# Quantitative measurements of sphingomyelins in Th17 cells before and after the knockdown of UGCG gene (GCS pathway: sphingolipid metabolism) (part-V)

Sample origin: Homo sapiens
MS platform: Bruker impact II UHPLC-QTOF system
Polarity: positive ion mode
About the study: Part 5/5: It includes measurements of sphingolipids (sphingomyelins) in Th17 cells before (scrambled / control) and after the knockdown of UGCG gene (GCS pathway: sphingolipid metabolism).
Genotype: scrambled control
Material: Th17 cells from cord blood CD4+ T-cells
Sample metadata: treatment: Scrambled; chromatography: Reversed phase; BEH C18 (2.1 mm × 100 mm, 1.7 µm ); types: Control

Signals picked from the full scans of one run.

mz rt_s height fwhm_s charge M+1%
413.264 3 6.1e3 7 - -
1112.323 3 5.7e3 2 - -
430.387 3 5.3e3 5 - -
665.839 3 5.3e3 4 - -
862.194 3 5.3e3 2 - -
834.852 3 5.2e3 3 - -
1220.803 3 5.2e3 2 - -
462.877 3 5.2e3 4 - -
1003.171 3 5.1e3 2 - -
693.472 3 4.8e3 3 - -
957.848 4 5.8e3 3 - -
615.397 4 5.2e3 3 - -
861.830 4 4.8e3 2 - -
801.813 4 4.5e3 4 - -
881.383 4 6.1e3 4 - -
949.369 4 5.8e3 3 - -
1098.846 4 5.8e3 4 - -
1023.858 4 4.8e3 4 - -
448.862 4 4.7e3 4 - -
733.827 4 4.2e3 4 - -
670.414 4 4.1e3 4 - -
461.877 4 4.0e3 4 - -
622.405 4 3.9e3 4 - -
288.920 4 3.9e3 5 - -
635.918 5 6.0e3 4 - -
751.915 5 5.5e3 4 - -
636.964 5 5.9e3 2 - -
600.466 5 3.4e3 4 - -
438.911 5 2.6e3 2 - -
568.977 6 5.1e3 2 - -
500.990 6 4.6e3 2 - -
512.413 6 4.3e3 4 - -
556.440 6 3.9e3 4 - -
302.936 6 3.4e3 3 - -
402.356 6 3.3e3 4 1 23
468.387 6 3.3e3 4 1 34
452.926 6 1.9e3 2 - -
302.143 6 2.6e3 3 - -
441.296 6 2.3e3 4 1 41
337.103 6 1.2e3 4 - -
482.403 6 1.2e3 2 - -
247.084 6 1.1e3 3 - -
261.129 6 1.1e3 2 - -
267.110 7 2.1e3 3 - -
249.204 7 1.2e3 3 - -
548.501 7 1.1e3 3 - -
230.246 7 1.1e3 3 - -
431.390 7 1.0e3 2 - -
351.176 7 8.4e2 3 - -
249.183 7 1.3e3 4 - -
716.549 7 8.7e2 4 - -
569.495 7 7.8e2 2 - -
424.361 8 1.3e3 4 - -
253.103 8 8.6e2 4 - -
259.021 8 9.2e2 4 - -
280.091 9 1.4e3 4 - -
273.007 16 8.5e2 26 - -
305.033 17 1.5e3 30 - -
297.040 17 7.9e2 22 - -
289.021 19 7.6e2 30 - -
224.126 20 8.0e2 11 - -
252.908 22 8.8e2 23 - -
210.078 22 7.8e2 4 - -
309.047 22 2.4e3 31 - -
227.081 23 7.6e2 6 - -
209.105 24 1.5e3 111 - -
287.022 24 1.5e3 31 - -
254.160 27 2.2e3 39 - -
283.049 27 9.6e2 28 - -
227.117 28 5.0e3 136 - -
254.906 28 7.6e2 25 - -
244.877 30 1.4e3 21 - -
307.048 32 4.2e3 30 - -
308.051 34 1.0e3 30 - -
242.879 36 1.1e3 20 - -
229.132 37 2.0e3 109 - -
213.101 38 9.4e2 41 - -
268.103 39 1.3e3 4 - -
235.118 39 1.1e3 5 - -
530.295 40 1.3e3 5 1 50
236.166 40 9.2e2 14 - -
237.106 40 8.6e2 10 - -
277.060 40 4.0e3 5 1 12
758.405 40 8.7e2 5 1 52
228.120 41 1.2e3 28 - -
247.164 41 9.8e2 7 - -
269.133 41 9.7e2 6 - -
663.450 41 8.0e2 4 - -
339.118 41 7.9e2 16 - -
280.091 41 4.5e3 4 1 21
299.042 41 4.4e3 3 1 13
265.110 41 3.7e3 6 1 20
296.064 41 3.1e3 3 1 20
548.501 41 3.1e3 4 1 52
283.068 41 2.6e3 4 1 18
346.153 41 2.4e3 40 - -
243.169 41 2.3e3 6 - -
384.231 41 2.3e3 5 1 37
553.456 41 1.6e3 3 1 42
287.242 41 1.4e3 7 - -
